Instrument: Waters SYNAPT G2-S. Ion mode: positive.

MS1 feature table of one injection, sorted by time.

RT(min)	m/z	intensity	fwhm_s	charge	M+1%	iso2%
3.93	135.1209	5.0e2	37	-	-	-
3.93	665.4206	5.0e2	103	-	-	-
3.93	575.4970	4.8e2	66	-	-	-
3.93	819.6696	4.3e2	32	-	-	-
3.93	461.1954	3.9e2	61	-	-	-
3.93	485.3006	3.3e2	57	-	-	-
3.93	782.7138	3.3e2	44	-	-	-
3.99	305.1566	1.2e3	245	-	-	-
3.99	142.0352	1.0e3	106	-	-	-
3.99	577.3633	5.9e2	45	-	-	-
3.99	376.3572	5.3e2	94	-	-	-
3.99	268.2992	5.3e2	261	-	-	-
3.99	431.0837	4.7e2	57	-	-	-
3.99	166.1594	4.2e2	130	-	-	-
3.99	323.1281	3.8e2	32	-	-	-
3.99	763.5560	3.3e2	24	-	-	-
4.07	708.1283	7.2e2	73	-	-	-
4.07	459.2757	6.1e2	49	-	-	-
4.07	240.8661	5.2e2	126	-	-	-
4.07	717.5086	4.9e2	25	-	-	-
4.07	320.7160	4.8e2	49	-	-	-
4.07	266.9981	4.5e2	114	-	-	-
4.07	505.1031	4.3e2	37	-	-	-
4.07	340.3941	2.8e2	37	-	-	-
4.13	381.1090	5.8e2	102	-	-	-
4.13	847.6928	5.2e2	29	-	-	-
4.13	389.3952	4.5e2	54	-	-	-
4.13	804.6084	4.4e2	61	-	-	-
4.13	185.1636	4.2e2	33	-	-	-
4.13	120.1022	3.9e2	69	-	-	-
4.13	331.1496	3.8e2	44	-	-	-
4.13	177.0614	3.7e2	69	-	-	-
4.13	315.1756	2.8e2	42	-	-	-
4.21	843.6668	9.9e2	73	-	-	-
4.21	327.3803	8.9e2	193	-	-	-
4.21	842.6585	8.1e2	52	-	-	-
4.21	640.5843	6.8e2	164	-	-	-
4.21	607.3911	6.4e2	119	1	62	-
4.21	158.0127	5.3e2	77	-	-	-
4.21	790.5816	4.3e2	70	-	-	-
4.21	748.5367	3.9e2	49	-	-	-
4.21	278.9531	3.8e2	32	-	-	-
4.21	195.1216	3.0e2	37	-	-	-
4.27	457.2694	1.1e3	167	-	-	-
4.27	302.1947	1.0e3	61	-	-	-
4.27	523.4702	7.5e2	180	-	-	-
4.27	577.3704	7.3e2	65	-	-	-
4.27	445.2900	7.1e2	40	-	-	-
4.27	621.3929	6.5e2	131	-	-	-
4.27	689.1965	6.0e2	183	-	-	-
4.27	665.4560	5.8e2	106	-	-	-
4.27	256.2629	5.0e2	126	-	-	-
4.27	365.1357	4.8e2	45	-	-	-
4.27	780.1333	4.7e2	40	-	-	-
4.27	523.5975	4.4e2	86	-	-	-
4.27	125.0262	4.2e2	168	-	-	-
4.27	359.2379	4.1e2	62	-	-	-
4.35	841.6741	8.2e2	52	-	-	-
4.35	788.5971	7.9e2	131	-	-	-
4.35	393.2078	5.9e2	220	-	-	-
4.35	401.2653	5.7e2	102	-	-	-
4.35	649.4254	4.7e2	44	-	-	-
4.35	104.1073	4.3e2	57	-	-	-
4.35	322.1339	4.3e2	81	-	-	-
4.35	547.3619	4.1e2	33	-	-	-
4.35	126.0216	3.9e2	25	-	-	-
4.35	153.0912	3.5e2	29	-	-	-
4.35	480.2763	3.3e2	17	-	-	-
4.41	830.6682	9.2e2	57	-	-	-
4.41	199.1801	7.9e2	126	-	-	-
4.41	362.3683	7.2e2	245	-	-	-
4.41	428.3725	5.4e2	54	-	-	-
4.41	233.1617	4.8e2	52	-	-	-
4.41	603.5227	4.7e2	42	-	-	-
4.41	389.2492	2.9e2	29	-	-	-
4.41	748.5485	2.7e2	33	-	-	-
4.47	815.6322	1.0e3	106	1	74	-
4.47	779.1594	1.0e3	32	-	-	-
4.47	845.7040	9.2e2	54	-	-	-
4.47	549.4850	4.9e2	163	-	-	-
4.47	710.2038	4.9e2	237	-	-	-
4.47	294.9292	4.3e2	93	-	-	-
4.47	137.0459	4.2e2	25	-	-	-
4.47	600.4657	4.1e2	57	-	-	-
4.47	445.2236	4.0e2	32	-	-	-
4.47	705.4940	3.9e2	37	-	-	-
4.47	668.6041	3.7e2	40	-	-	-
4.47	693.4492	3.4e2	37	-	-	-
4.47	547.3235	2.8e2	33	-	-	-
4.55	832.6773	8.5e2	220	1	47	-
4.55	717.3620	6.2e2	143	-	-	-
4.55	517.3472	6.0e2	74	-	-	-
4.55	283.2619	6.0e2	123	-	-	-
4.55	158.1542	5.5e2	45	-	-	-
4.55	320.2939	4.8e2	40	-	-	-
4.55	567.3304	4.8e2	62	-	-	-
4.55	371.3275	4.3e2	44	-	-	-
4.55	407.3354	3.1e2	33	-	-	-
4.61	843.6896	1.2e3	40	-	-	-
4.61	643.2336	7.9e2	37	-	-	-
4.61	707.1197	7.0e2	32	-	-	-
4.61	413.2684	6.7e2	29	-	-	-
4.61	761.5681	4.9e2	40	-	-	-
4.61	635.4084	4.7e2	82	-	-	-
4.61	129.1026	4.1e2	119	-	-	-
4.69	629.3094	8.2e2	45	-	-	-
4.69	153.1389	7.5e2	29	-	-	-
4.69	341.3493	6.8e2	89	-	-	-
4.69	357.0665	6.0e2	114	-	-	-
4.69	246.1261	5.3e2	89	-	-	-
4.69	849.4418	5.0e2	44	-	-	-
4.69	703.4216	4.5e2	37	-	-	-
4.69	349.3283	4.5e2	106	-	-	-
4.69	380.2937	4.3e2	74	-	-	-
4.69	366.1626	4.2e2	65	-	-	-
4.69	564.3547	4.2e2	52	-	-	-
4.69	516.5379	3.6e2	24	-	-	-
4.69	483.1786	3.4e2	154	-	-	-
4.75	640.5869	6.6e2	138	-	-	-
4.75	503.1111	6.6e2	15	-	-	-
4.75	311.2035	6.1e2	250	-	-	-
4.75	776.5703	4.2e2	32	-	-	-
4.75	733.5590	3.8e2	24	-	-	-
4.75	793.5400	3.8e2	54	-	-	-
4.75	459.3063	3.6e2	44	-	-	-
4.83	585.2857	9.0e2	54	-	-	-
4.83	581.3169	8.8e2	94	1	36	-
4.83	688.1910	8.4e2	89	-	-	-
4.83	846.6843	6.4e2	37	-	-	-
4.83	669.6223	5.4e2	20	-	-	-
4.83	605.3960	5.4e2	86	-	-	-
4.83	454.2107	5.3e2	57	-	-	-
4.83	665.4231	5.2e2	33	-	-	-
4.83	210.1849	5.1e2	126	-	-	-
4.83	278.9532	4.8e2	24	-	-	-
4.83	405.2230	4.2e2	49	-	-	-
4.88	787.5912	1.2e3	37	-	-	-
4.88	842.6694	1.2e3	20	-	-	-
4.88	818.6693	9.8e2	212	1	52	-
4.88	457.2725	7.4e2	57	-	-	-
4.88	837.6025	6.9e2	106	-	-	-
4.88	824.5534	4.6e2	44	-	-	-
4.88	374.3420	4.6e2	49	-	-	-
4.88	308.2205	4.5e2	37	-	-	-
4.88	476.3058	3.9e2	97	-	-	-
4.88	824.7675	3.9e2	15	-	-	-
4.94	844.6820	1.2e3	109	-	-	-
4.94	813.6293	1.1e3	122	-	-	-
4.94	643.2417	8.7e2	52	-	-	-
4.94	827.6485	8.7e2	249	-	-	-
4.94	383.2516	8.1e2	49	-	-	-
4.94	645.2396	6.2e2	32	-	-	-
4.94	732.1380	5.3e2	143	-	-	-
4.94	237.1597	5.1e2	188	-	-	-
4.94	814.6192	4.9e2	24	-	-	-
4.94	746.5480	4.4e2	45	-	-	-
4.94	705.5038	4.0e2	77	-	-	-
4.94	269.2651	3.1e2	62	-	-	-
5.02	472.3511	1.2e3	57	-	-	-
5.02	701.3977	9.5e2	29	-	-	-
5.02	487.4998	7.1e2	69	-	-	-
5.02	673.3365	6.9e2	122	-	-	-
5.02	319.1485	6.5e2	111	-	-	-
5.02	813.6027	6.2e2	57	-	-	-
5.02	775.6280	5.7e2	40	-	-	-
5.02	441.3228	3.3e2	50	-	-	-
5.08	328.2065	4.1e2	29	-	-	-
5.08	720.5160	3.9e2	44	-	-	-
5.08	571.2700	2.9e2	37	-	-	-
5.16	782.1517	5.9e2	45	-	-	-
5.16	410.1878	5.4e2	101	-	-	-
5.16	839.6094	5.3e2	122	-	-	-
5.16	110.0720	4.3e2	97	-	-	-
5.16	281.1002	4.2e2	24	-	-	-
5.16	679.4400	3.8e2	33	-	-	-
5.16	360.9567	3.6e2	42	-	-	-
5.16	825.5643	3.5e2	49	-	-	-
5.22	813.6128	8.3e2	77	-	-	-
5.22	814.6338	7.1e2	77	-	-	-
5.22	839.6271	5.6e2	21	-	-	-
5.22	311.2938	4.7e2	138	-	-	-
5.22	403.3608	4.2e2	155	-	-	-
5.22	831.6271	3.3e2	86	-	-	-
5.30	668.6168	9.0e2	208	-	-	-
5.30	789.6265	8.6e2	102	-	-	-
5.30	759.5654	7.0e2	94	-	-	-
5.30	817.6406	6.0e2	81	-	-	-
5.30	429.2440	5.3e2	29	-	-	-
5.30	827.6574	4.4e2	119	-	-	-
5.30	498.2362	4.3e2	77	-	-	-
5.30	783.1388	3.0e2	25	-	-	-
5.36	762.2077	1.2e3	74	-	-	-
5.36	817.6755	8.3e2	62	-	-	-
5.36	629.3135	7.2e2	155	-	-	-
5.36	509.3613	6.4e2	17	-	-	-
5.36	723.5054	6.3e2	57	-	-	-
5.36	603.5335	6.0e2	106	-	-	-
5.36	277.1891	5.2e2	57	-	-	-
5.36	247.2177	5.0e2	40	-	-	-
5.36	431.3917	4.3e2	109	-	-	-
